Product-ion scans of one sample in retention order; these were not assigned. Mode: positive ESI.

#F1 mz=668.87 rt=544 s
90.97 [235]
131.04 [256]
158.96 [999]
172.56 [240]
226.95 [978]
226.99 [278]
227.96 [251]
230.93 [374]
243.94 [230]
294.94 [240]
331.23 [262]
362.89 [251]
362.94 [305]
363.15 [310]
383.89 [262]
481.22 [294]
516.27 [326]
544.52 [256]
603.44 [262]
645.07 [267]
654.67 [251]
669.13 [342]

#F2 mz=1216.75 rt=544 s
69.08 [289]
205.91 [342]
226.95 [585]
268.97 [539]
298.92 [269]
304.43 [388]
362.92 [486]
430.91 [335]
454.17 [283]
534.41 [269]
553.47 [309]
561.36 [276]
605.98 [302]
630.73 [322]
711.10 [276]
764.83 [329]
865.56 [269]
867.80 [447]
933.66 [296]
1104.73 [269]
1112.27 [316]
1216.76 [999]

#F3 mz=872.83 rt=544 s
119.70 [207]
122.60 [243]
158.97 [283]
176.94 [194]
226.95 [999]
242.93 [369]
271.90 [211]
319.20 [207]
329.24 [203]
354.00 [234]
362.92 [239]
404.93 [216]
409.29 [194]
416.87 [243]
420.89 [207]
429.31 [225]
430.93 [203]
449.92 [230]
566.86 [248]
583.88 [216]
668.57 [207]
872.57 [239]

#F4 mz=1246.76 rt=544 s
76.65 [253]
158.96 [264]
176.03 [247]
216.93 [281]
226.95 [999]
322.33 [286]
349.16 [236]
362.92 [612]
363.93 [236]
430.92 [466]
431.93 [348]
444.21 [230]
498.89 [253]
565.26 [236]
566.89 [629]
580.43 [230]
585.59 [303]
586.53 [236]
634.87 [668]
682.16 [326]
723.22 [264]
855.85 [314]

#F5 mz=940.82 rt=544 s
135.01 [208]
158.96 [574]
189.09 [236]
192.69 [222]
226.95 [999]
227.95 [217]
243.95 [250]
270.92 [217]
334.85 [268]
345.94 [222]
362.93 [356]
363.94 [199]
398.86 [208]
401.22 [204]
430.91 [259]
430.97 [194]
432.91 [199]
499.91 [213]
531.23 [208]
557.90 [319]
566.89 [194]
740.94 [245]

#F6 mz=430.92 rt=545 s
49.55 [210]
49.71 [287]
90.98 [237]
128.73 [265]
158.96 [999]
160.16 [72]
184.85 [237]
184.89 [243]
202.13 [127]
226.94 [171]
249.12 [171]
311.30 [221]
312.30 [177]
333.26 [204]
407.21 [243]
429.21 [265]
429.34 [171]
431.23 [171]
431.26 [199]

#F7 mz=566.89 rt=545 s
49.56 [115]
58.49 [143]
86.50 [106]
100.14 [126]
120.49 [143]
122.46 [106]
155.42 [160]
158.97 [945]
160.96 [126]
172.64 [152]
210.90 [109]
226.95 [999]
227.95 [149]
230.93 [109]
249.94 [126]
322.15 [112]
329.88 [112]
354.87 [143]
434.90 [126]
563.36 [115]
565.34 [140]
566.50 [143]

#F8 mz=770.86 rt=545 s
122.25 [50]
126.76 [51]
133.16 [59]
145.01 [57]
158.96 [331]
159.00 [70]
162.97 [52]
173.13 [63]
191.17 [54]
209.13 [50]
222.82 [51]
226.89 [60]
226.95 [999]
228.96 [86]
263.12 [52]
279.09 [54]
311.19 [56]
362.92 [182]
425.89 [50]
430.30 [64]
480.43 [59]
705.53 [52]

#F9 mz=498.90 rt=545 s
45.56 [161]
64.76 [158]
78.24 [143]
97.10 [161]
139.57 [173]
146.93 [161]
158.96 [999]
161.01 [169]
162.94 [188]
163.94 [199]
184.89 [387]
184.93 [184]
226.95 [977]
230.93 [255]
298.93 [214]
309.12 [158]
359.24 [146]
483.32 [180]
495.86 [150]
496.33 [195]
496.83 [169]
497.33 [199]

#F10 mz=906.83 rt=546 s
92.79 [85]
158.96 [390]
205.05 [86]
226.87 [79]
226.95 [999]
227.99 [105]
242.93 [122]
315.91 [100]
360.27 [85]
362.93 [204]
364.70 [90]
417.05 [81]
430.91 [290]
431.92 [83]
437.18 [81]
533.09 [81]
539.23 [85]
556.81 [86]
566.90 [98]
566.99 [91]
841.55 [88]
906.78 [85]

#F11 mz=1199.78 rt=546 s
60.39 [161]
61.76 [179]
89.82 [197]
158.97 [172]
219.18 [244]
226.52 [154]
226.95 [530]
242.94 [165]
329.25 [158]
336.93 [200]
362.93 [254]
397.24 [200]
430.93 [172]
538.83 [168]
570.80 [190]
646.87 [154]
647.58 [161]
1027.23 [161]
1039.65 [158]
1108.77 [190]
1192.71 [154]
1199.77 [999]

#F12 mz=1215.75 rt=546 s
82.41 [205]
158.97 [570]
197.99 [169]
226.95 [618]
294.21 [177]
298.99 [220]
362.94 [201]
368.87 [181]
397.22 [181]
430.91 [429]
472.90 [232]
502.88 [201]
519.22 [173]
650.85 [173]
782.28 [173]
829.76 [201]
838.82 [208]
1084.86 [189]
1166.57 [181]
1215.72 [999]
1215.73 [448]
1215.77 [684]

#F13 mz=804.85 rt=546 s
110.42 [266]
132.98 [278]
144.34 [339]
152.61 [278]
158.97 [955]
177.08 [266]
190.86 [294]
205.06 [328]
226.57 [350]
226.95 [999]
264.93 [261]
294.94 [377]
329.23 [383]
362.93 [266]
430.92 [411]
433.35 [272]
465.21 [588]
480.32 [289]
566.88 [488]
629.21 [300]
796.59 [266]
802.67 [333]

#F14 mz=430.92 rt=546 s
87.81 [254]
90.98 [307]
145.10 [242]
155.98 [402]
158.89 [213]
158.97 [999]
169.51 [201]
169.55 [230]
177.08 [165]
178.20 [225]
184.89 [248]
226.95 [331]
227.42 [89]
311.28 [355]
312.30 [230]
343.10 [213]
343.25 [95]
365.25 [177]
371.23 [189]
385.18 [177]
428.30 [207]
431.23 [154]

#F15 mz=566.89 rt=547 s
48.82 [84]
73.26 [69]
120.83 [79]
138.36 [74]
149.30 [79]
153.55 [76]
158.96 [999]
159.98 [97]
162.94 [77]
179.10 [71]
182.81 [77]
226.95 [996]
226.98 [67]
240.13 [77]
312.88 [71]
367.80 [81]
407.23 [76]
431.13 [72]
501.42 [79]
564.36 [86]
566.65 [74]
566.73 [77]

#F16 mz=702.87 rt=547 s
90.98 [84]
110.14 [67]
152.45 [86]
158.96 [532]
226.30 [78]
226.95 [999]
227.03 [133]
227.96 [83]
228.03 [70]
230.93 [67]
288.22 [67]
294.95 [77]
362.92 [151]
398.18 [74]
412.24 [67]
430.91 [80]
486.38 [67]
654.76 [71]
670.46 [76]
699.63 [100]
699.98 [70]
700.57 [80]

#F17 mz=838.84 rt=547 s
96.51 [69]
123.31 [66]
128.96 [66]
158.96 [397]
159.97 [69]
173.08 [72]
201.05 [74]
226.95 [999]
227.96 [110]
266.15 [91]
294.94 [264]
329.25 [97]
330.26 [70]
362.93 [259]
362.99 [74]
409.25 [69]
430.92 [253]
482.85 [69]
502.87 [70]
637.48 [72]
832.85 [72]
836.05 [69]

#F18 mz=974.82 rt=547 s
158.92 [66]
158.96 [260]
179.07 [66]
188.29 [70]
226.95 [999]
227.95 [81]
242.94 [120]
294.93 [88]
329.24 [112]
335.19 [70]
362.92 [303]
363.22 [71]
430.92 [391]
432.92 [64]
465.16 [64]
465.22 [77]
498.90 [122]
549.48 [64]
617.50 [70]
702.87 [82]
971.69 [82]
973.12 [75]

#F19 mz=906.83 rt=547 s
52.06 [93]
56.86 [116]
123.94 [95]
140.42 [97]
158.44 [102]
158.96 [281]
226.95 [999]
227.95 [135]
234.07 [110]
294.94 [174]
298.90 [95]
329.24 [275]
331.23 [104]
362.92 [428]
362.99 [220]
363.91 [97]
376.33 [95]
427.94 [108]
430.91 [402]
434.91 [99]
465.22 [133]
633.16 [95]

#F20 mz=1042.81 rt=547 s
135.00 [95]
158.97 [158]
159.65 [97]
164.27 [114]
194.81 [93]
198.83 [97]
226.27 [106]
226.95 [999]
228.96 [116]
291.15 [99]
294.94 [196]
310.65 [103]
329.24 [184]
362.93 [344]
363.92 [139]
397.24 [93]
430.91 [578]
465.22 [290]
498.89 [146]
566.89 [171]
578.77 [91]
1017.16 [104]

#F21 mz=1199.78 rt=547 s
64.58 [164]
162.94 [202]
174.94 [178]
219.17 [223]
226.95 [432]
236.62 [188]
267.20 [160]
268.96 [178]
419.32 [178]
430.91 [205]
465.22 [223]
498.91 [268]
538.41 [167]
634.87 [202]
638.78 [171]
660.81 [167]
686.36 [157]
704.49 [174]
719.87 [174]
882.40 [153]
1100.70 [153]
1199.77 [999]

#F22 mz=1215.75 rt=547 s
85.15 [249]
113.31 [220]
150.15 [201]
158.97 [239]
226.95 [822]
364.94 [205]
398.75 [201]
430.88 [210]
430.92 [339]
443.38 [244]
465.21 [330]
497.29 [225]
510.80 [296]
566.91 [205]
567.96 [201]
634.94 [201]
670.19 [320]
702.88 [210]
704.48 [205]
873.16 [205]
953.37 [220]
1215.74 [999]

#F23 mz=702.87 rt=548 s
111.51 [90]
132.37 [77]
158.96 [428]
217.08 [78]
226.95 [999]
227.96 [189]
228.96 [118]
242.14 [77]
292.92 [82]
329.24 [112]
330.24 [77]
362.93 [106]
363.93 [124]
403.22 [80]
430.98 [85]
495.45 [80]
496.84 [77]
670.45 [157]
670.97 [99]
699.66 [94]
700.65 [90]
702.48 [106]

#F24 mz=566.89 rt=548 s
47.61 [170]
54.01 [146]
90.97 [170]
132.02 [182]
144.93 [150]
158.97 [825]
160.97 [150]
176.03 [146]
199.14 [178]
219.13 [146]
226.95 [999]
255.12 [146]
259.02 [182]
292.13 [186]
293.19 [154]
310.35 [190]
314.87 [162]
329.24 [194]
382.27 [154]
536.44 [174]
563.35 [198]
563.39 [166]

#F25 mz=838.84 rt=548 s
125.53 [77]
158.96 [514]
175.12 [77]
219.17 [71]
226.95 [999]
227.00 [78]
227.95 [115]
294.94 [250]
297.14 [103]
302.26 [83]
317.89 [77]
329.24 [234]
330.24 [91]
331.24 [68]
362.93 [290]
397.23 [96]
398.23 [126]
430.92 [94]
431.93 [100]
566.89 [91]
806.04 [86]
835.51 [71]

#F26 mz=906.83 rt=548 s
90.98 [100]
92.83 [111]
127.80 [98]
158.96 [276]
223.09 [96]
226.95 [999]
242.92 [121]
252.27 [133]
294.94 [143]
321.65 [121]
329.24 [205]
330.18 [96]
362.93 [344]
397.23 [127]
430.90 [282]
465.22 [246]
465.27 [98]
466.23 [108]
498.91 [147]
669.17 [98]
703.48 [123]
776.68 [108]

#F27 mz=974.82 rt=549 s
72.95 [120]
101.88 [107]
130.15 [114]
158.96 [511]
174.94 [156]
226.95 [999]
294.94 [120]
329.25 [170]
330.25 [140]
362.93 [633]
397.23 [116]
405.29 [116]
430.91 [546]
430.98 [120]
456.83 [114]
465.22 [366]
498.91 [239]
500.92 [105]
566.89 [161]
601.19 [161]
770.82 [105]
814.77 [100]

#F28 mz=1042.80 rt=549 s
114.90 [94]
141.56 [96]
158.96 [217]
191.10 [89]
226.95 [999]
227.95 [89]
244.93 [103]
249.59 [87]
294.93 [107]
318.00 [90]
320.89 [87]
329.24 [219]
362.93 [179]
397.22 [119]
430.92 [317]
434.75 [92]
465.23 [226]
498.90 [205]
606.17 [89]
685.47 [89]
745.39 [87]
942.52 [96]

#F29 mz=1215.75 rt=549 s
122.92 [236]
158.96 [426]
188.61 [222]
226.95 [652]
237.00 [213]
262.41 [199]
290.68 [273]
329.24 [402]
330.25 [416]
362.92 [194]
363.93 [254]
465.23 [611]
601.35 [199]
636.50 [217]
812.10 [199]
828.84 [291]
876.74 [236]
1111.45 [245]
1149.76 [194]
1197.53 [217]
1215.75 [999]
1215.88 [287]

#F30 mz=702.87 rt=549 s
83.81 [83]
158.96 [713]
182.09 [77]
226.95 [999]
227.95 [174]
251.13 [83]
320.85 [97]
329.24 [157]
330.25 [125]
330.29 [88]
353.14 [83]
419.26 [90]
429.50 [77]
443.42 [97]
576.43 [117]
577.00 [82]
670.48 [83]
670.95 [105]
682.47 [78]
699.60 [107]
700.64 [139]
703.16 [94]

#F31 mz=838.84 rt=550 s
87.65 [105]
119.10 [96]
119.49 [94]
149.09 [107]
158.96 [310]
222.15 [90]
226.95 [999]
228.97 [92]
243.38 [103]
294.94 [126]
295.75 [100]
297.94 [90]
329.25 [254]
330.25 [196]
362.93 [589]
397.24 [196]
397.29 [169]
430.92 [386]
432.91 [94]
439.77 [100]
498.90 [117]
635.49 [115]

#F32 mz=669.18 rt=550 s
46.25 [433]
70.83 [354]
90.65 [425]
94.53 [385]
158.96 [952]
206.18 [440]
226.95 [999]
227.96 [393]
273.08 [385]
283.27 [401]
284.03 [456]
311.15 [362]
329.25 [826]
330.25 [936]
397.22 [574]
465.25 [661]
477.49 [385]
581.81 [425]
632.52 [362]
652.86 [378]
666.91 [378]
668.92 [393]

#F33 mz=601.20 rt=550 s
92.43 [207]
118.15 [212]
135.01 [212]
158.97 [419]
219.46 [221]
226.95 [520]
234.17 [193]
254.34 [262]
329.24 [999]
329.28 [262]
330.25 [640]
331.26 [189]
362.92 [207]
375.26 [216]
421.28 [203]
467.31 [203]
539.85 [276]
541.50 [193]
567.12 [221]
582.05 [239]
601.44 [262]
601.55 [203]

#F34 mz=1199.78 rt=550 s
133.04 [154]
158.96 [299]
220.10 [136]
226.95 [737]
256.97 [145]
329.25 [404]
337.16 [130]
347.26 [139]
398.24 [142]
465.21 [210]
466.22 [237]
498.92 [157]
514.88 [142]
645.93 [133]
720.47 [142]
764.28 [173]
789.55 [157]
796.81 [142]
838.85 [210]
1039.72 [151]
1194.84 [136]
1199.78 [999]

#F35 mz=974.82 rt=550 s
81.97 [81]
103.88 [74]
158.96 [200]
226.95 [999]
227.96 [59]
294.94 [70]
329.24 [168]
330.24 [96]
362.93 [273]
430.91 [565]
432.92 [56]
465.23 [88]
466.22 [62]
466.23 [118]
498.91 [129]
566.90 [71]
632.39 [62]
795.71 [63]
926.59 [67]
972.61 [60]
972.67 [63]
974.73 [78]

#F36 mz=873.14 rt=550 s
78.48 [167]
133.30 [209]
158.97 [407]
226.95 [999]
242.92 [174]
246.89 [160]
283.11 [198]
329.24 [797]
330.24 [271]
347.24 [174]
357.16 [226]
362.93 [606]
371.32 [164]
430.92 [178]
465.22 [727]
533.21 [198]
539.14 [171]
590.33 [178]
600.50 [181]
664.82 [167]
739.48 [202]
812.74 [181]

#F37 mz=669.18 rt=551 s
59.82 [279]
91.20 [257]
94.27 [279]
144.16 [262]
158.96 [452]
158.99 [324]
176.94 [285]
226.95 [887]
232.92 [273]
262.86 [335]
302.86 [324]
307.11 [285]
329.24 [999]
363.85 [307]
401.22 [285]
418.81 [290]
438.81 [296]
465.22 [569]
603.43 [290]
643.76 [268]
643.80 [290]
667.45 [368]

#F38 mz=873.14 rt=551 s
45.72 [179]
58.95 [190]
116.31 [219]
117.06 [168]
128.19 [211]
158.96 [324]
162.95 [197]
226.95 [999]
230.93 [200]
235.13 [160]
242.16 [230]
274.21 [182]
305.12 [175]
313.75 [164]
329.24 [295]
333.17 [168]
397.23 [211]
430.91 [204]
465.22 [299]
540.05 [164]
566.92 [175]
744.78 [197]

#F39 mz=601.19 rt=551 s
98.99 [338]
128.49 [296]
143.90 [276]
159.98 [379]
164.93 [282]
202.93 [310]
223.70 [448]
226.95 [999]
227.96 [324]
249.01 [317]
329.24 [847]
330.25 [572]
331.25 [282]
364.92 [282]
412.81 [310]
425.30 [324]
481.26 [282]
491.38 [365]
597.88 [351]
599.53 [503]
601.43 [324]
601.49 [696]

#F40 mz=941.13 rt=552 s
132.98 [239]
158.97 [349]
193.99 [253]
226.95 [999]
265.96 [201]
294.95 [201]
296.15 [315]
298.91 [215]
317.17 [210]
329.24 [387]
330.24 [277]
331.13 [205]
362.93 [550]
370.91 [210]
430.92 [425]
465.22 [459]
465.29 [330]
467.27 [201]
498.90 [225]
523.77 [258]
644.53 [229]
798.77 [215]

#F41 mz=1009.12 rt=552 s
85.92 [292]
158.96 [236]
158.97 [505]
226.95 [999]
252.96 [230]
258.97 [292]
329.24 [573]
330.87 [326]
362.92 [258]
363.21 [258]
367.90 [326]
375.14 [348]
397.23 [550]
420.89 [241]
465.21 [365]
467.23 [370]
601.19 [281]
669.18 [241]
703.52 [314]
922.42 [253]
975.43 [281]
1008.75 [298]

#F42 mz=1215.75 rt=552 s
106.95 [160]
135.01 [133]
198.76 [130]
226.95 [625]
227.96 [136]
256.12 [151]
294.94 [166]
301.16 [139]
329.23 [127]
362.92 [193]
370.87 [127]
371.16 [133]
371.86 [130]
430.92 [270]
465.21 [335]
466.23 [210]
479.28 [133]
558.88 [133]
993.17 [130]
1206.36 [130]
1215.74 [999]
1215.84 [246]

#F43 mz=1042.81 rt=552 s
93.07 [119]
119.18 [126]
158.96 [214]
174.94 [129]
181.09 [106]
226.95 [999]
244.45 [111]
246.97 [108]
329.25 [124]
362.93 [295]
423.19 [131]
430.91 [436]
464.41 [111]
465.22 [149]
498.44 [111]
498.90 [141]
566.89 [172]
660.84 [119]
685.44 [151]
692.82 [164]
864.73 [131]
1019.79 [129]

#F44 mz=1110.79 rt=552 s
54.78 [222]
98.92 [272]
130.47 [212]
226.95 [999]
362.93 [666]
420.90 [232]
430.91 [979]
431.93 [217]
451.26 [227]
464.47 [242]
498.90 [525]
505.24 [288]
559.52 [217]
566.86 [267]
593.16 [222]
601.17 [227]
677.93 [318]
688.41 [217]
702.88 [252]
770.87 [227]
906.80 [293]
920.32 [293]

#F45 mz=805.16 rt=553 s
122.93 [268]
158.96 [599]
225.13 [258]
226.95 [999]
229.00 [242]
301.48 [226]
329.24 [258]
330.25 [294]
362.93 [263]
363.94 [221]
373.23 [273]
381.22 [242]
397.25 [294]
397.87 [226]
430.91 [242]
465.23 [337]
466.22 [231]
474.89 [279]
524.80 [289]
562.82 [300]
801.52 [226]
803.56 [258]

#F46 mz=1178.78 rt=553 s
59.84 [252]
93.02 [328]
115.15 [190]
132.99 [190]
158.96 [214]
226.95 [999]
269.56 [228]
329.24 [195]
341.90 [276]
362.92 [666]
430.91 [304]
498.88 [195]
566.90 [361]
597.00 [243]
741.79 [190]
759.77 [209]
784.09 [209]
826.28 [252]
827.94 [219]
873.32 [224]
1017.96 [276]
1068.44 [266]

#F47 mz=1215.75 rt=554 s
133.34 [78]
140.08 [64]
158.96 [129]
158.99 [64]
180.13 [64]
226.96 [204]
227.95 [70]
362.94 [84]
498.90 [67]
498.93 [81]
527.77 [73]
536.39 [88]
606.38 [72]
761.27 [76]
782.77 [69]
849.78 [72]
947.34 [70]
978.05 [73]
1035.79 [72]
1196.28 [76]
1209.13 [73]
1215.74 [999]

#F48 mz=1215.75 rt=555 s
172.13 [97]
193.97 [95]
226.95 [90]
268.96 [123]
275.87 [85]
397.23 [93]
420.88 [102]
430.91 [100]
539.76 [109]
598.58 [85]
635.89 [93]
648.73 [93]
771.88 [109]
806.66 [123]
856.70 [97]
865.67 [85]
937.74 [102]
988.74 [140]
1170.73 [90]
1193.98 [88]
1210.26 [90]
1215.74 [999]

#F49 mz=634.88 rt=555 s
67.44 [161]
82.93 [198]
106.96 [161]
111.28 [172]
123.15 [165]
158.96 [523]
209.09 [220]
215.02 [157]
226.95 [999]
227.95 [165]
231.92 [183]
235.20 [132]
282.07 [154]
366.81 [165]
370.89 [135]
380.18 [132]
399.35 [176]
430.92 [132]
547.38 [146]
565.33 [187]
613.11 [146]
617.27 [143]

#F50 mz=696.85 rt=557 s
201.16 [515]
220.93 [381]
220.95 [463]
288.92 [999]
289.92 [381]
290.88 [422]
295.94 [402]
311.30 [566]
312.30 [515]
328.89 [433]
333.35 [474]
350.89 [422]
360.83 [391]
399.72 [422]
432.38 [381]
449.43 [381]
540.77 [422]
562.72 [546]
583.90 [515]
637.73 [494]
638.51 [453]
657.48 [412]

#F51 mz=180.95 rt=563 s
53.25 [414]
97.97 [343]
98.94 [272]
107.08 [474]
109.96 [313]
112.93 [323]
130.97 [424]
134.94 [999]
158.93 [373]
168.93 [383]
170.97 [555]
177.91 [242]

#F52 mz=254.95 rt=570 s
125.95 [468]
156.90 [479]
160.91 [739]
163.10 [687]
167.91 [624]
172.91 [458]
182.41 [645]
183.59 [552]
183.91 [999]
185.93 [489]
187.92 [531]
193.91 [458]
194.90 [468]
198.93 [968]
199.88 [562]
199.94 [531]
204.95 [479]
211.92 [489]
216.94 [624]
226.40 [500]
230.42 [458]
249.45 [552]

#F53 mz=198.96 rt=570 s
45.37 [344]
54.58 [264]
56.44 [280]
94.49 [296]
115.97 [296]
120.95 [502]
122.95 [296]
125.02 [291]
134.94 [280]
138.96 [999]
140.96 [486]
154.77 [248]
154.91 [243]
156.97 [550]
165.46 [264]
167.45 [301]
170.97 [360]
171.01 [291]
174.99 [502]
180.66 [259]
190.98 [285]
194.91 [264]

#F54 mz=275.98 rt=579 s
55.72 [225]
104.85 [272]
129.51 [215]
131.57 [272]
132.90 [268]
134.20 [263]
149.90 [229]
165.90 [440]
167.91 [540]
174.94 [234]
183.91 [559]
184.91 [234]
191.95 [421]
195.91 [291]
198.93 [832]
200.93 [339]
201.91 [229]
212.92 [272]
213.92 [229]
216.94 [922]
224.53 [287]
234.95 [999]

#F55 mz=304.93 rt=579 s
52.70 [282]
65.19 [374]
79.92 [300]
190.88 [306]
191.09 [380]
204.87 [270]
209.87 [588]
212.92 [300]
221.94 [362]
225.88 [282]
227.88 [484]
236.89 [337]
237.88 [741]
239.88 [600]
246.91 [264]
254.89 [343]
256.90 [325]
263.91 [999]
268.89 [313]
272.41 [343]
284.95 [264]
300.90 [319]

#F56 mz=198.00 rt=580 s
49.94 [194]
112.35 [218]
116.97 [179]
120.95 [987]
121.95 [311]
122.95 [521]
127.94 [190]
134.94 [276]
136.11 [183]
138.96 [918]
140.96 [513]
143.88 [183]
150.95 [179]
156.77 [210]
156.97 [556]
158.97 [509]
168.93 [183]
172.47 [198]
174.98 [999]
176.98 [467]
192.99 [350]
195.09 [210]

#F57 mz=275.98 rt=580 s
88.25 [258]
165.93 [240]
167.94 [230]
168.81 [276]
168.89 [267]
168.93 [280]
177.63 [285]
180.95 [221]
183.91 [312]
185.92 [316]
186.93 [339]
193.92 [267]
195.91 [258]
197.40 [226]
198.93 [814]
203.94 [217]
215.90 [221]
216.94 [601]
217.94 [384]
219.89 [402]
234.95 [999]
251.35 [244]

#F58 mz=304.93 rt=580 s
155.76 [341]
179.52 [333]
184.98 [350]
185.90 [425]
194.91 [366]
195.13 [350]
205.98 [375]
216.87 [433]
227.89 [949]
228.88 [425]
230.99 [491]
234.96 [400]
237.88 [916]
240.88 [341]
245.90 [999]
248.86 [358]
263.91 [824]
265.90 [325]
267.90 [400]
268.39 [400]
271.93 [416]
281.95 [458]

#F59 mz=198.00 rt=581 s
60.93 [222]
89.49 [209]
100.67 [286]
103.06 [252]
107.00 [201]
116.93 [213]
116.95 [222]
120.95 [529]
122.95 [999]
126.98 [243]
131.40 [201]
134.33 [230]
134.56 [213]
134.94 [354]
138.96 [551]
139.95 [384]
140.96 [359]
156.97 [721]
158.97 [406]
174.97 [734]
176.98 [286]
177.41 [230]

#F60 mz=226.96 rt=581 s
48.57 [419]
48.91 [428]
52.92 [437]
100.93 [473]
105.93 [446]
108.94 [375]
113.96 [473]
120.95 [847]
127.97 [419]
135.95 [392]
138.96 [999]
142.42 [446]
147.95 [446]
148.06 [464]
153.92 [490]
156.92 [410]
156.95 [419]
156.98 [598]
167.92 [392]
174.98 [446]
184.97 [696]
194.91 [384]

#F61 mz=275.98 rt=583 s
149.90 [306]
165.90 [207]
172.91 [234]
177.91 [207]
178.92 [216]
183.91 [419]
186.93 [387]
195.90 [230]
198.93 [562]
203.94 [257]
208.93 [364]
210.95 [216]
213.93 [558]
216.94 [936]
219.93 [292]
233.90 [220]
234.89 [203]
234.95 [999]
235.23 [239]
236.95 [288]
252.96 [297]
262.93 [274]

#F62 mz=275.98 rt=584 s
51.27 [286]
130.00 [236]
148.89 [241]
149.91 [256]
165.90 [567]
177.91 [241]
178.92 [482]
183.91 [808]
185.93 [552]
186.93 [276]
188.96 [241]
191.94 [291]
198.93 [944]
199.93 [562]
208.77 [251]
213.92 [402]
216.94 [899]
219.45 [251]
219.97 [261]
223.95 [246]
234.95 [999]
236.95 [301]

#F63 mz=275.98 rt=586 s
51.93 [173]
60.35 [183]
61.46 [173]
90.53 [186]
140.98 [160]
150.97 [166]
158.26 [240]
165.90 [280]
177.92 [166]
183.91 [286]
184.91 [163]
189.44 [176]
192.95 [173]
195.91 [273]
198.93 [896]
213.92 [216]
216.94 [879]
218.94 [180]
228.93 [203]
234.95 [999]
236.94 [166]
244.93 [176]

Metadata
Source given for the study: Actinomyces
MS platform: maXis
Dataset: ICBG Stuffs Upload
Keywords: proteomics
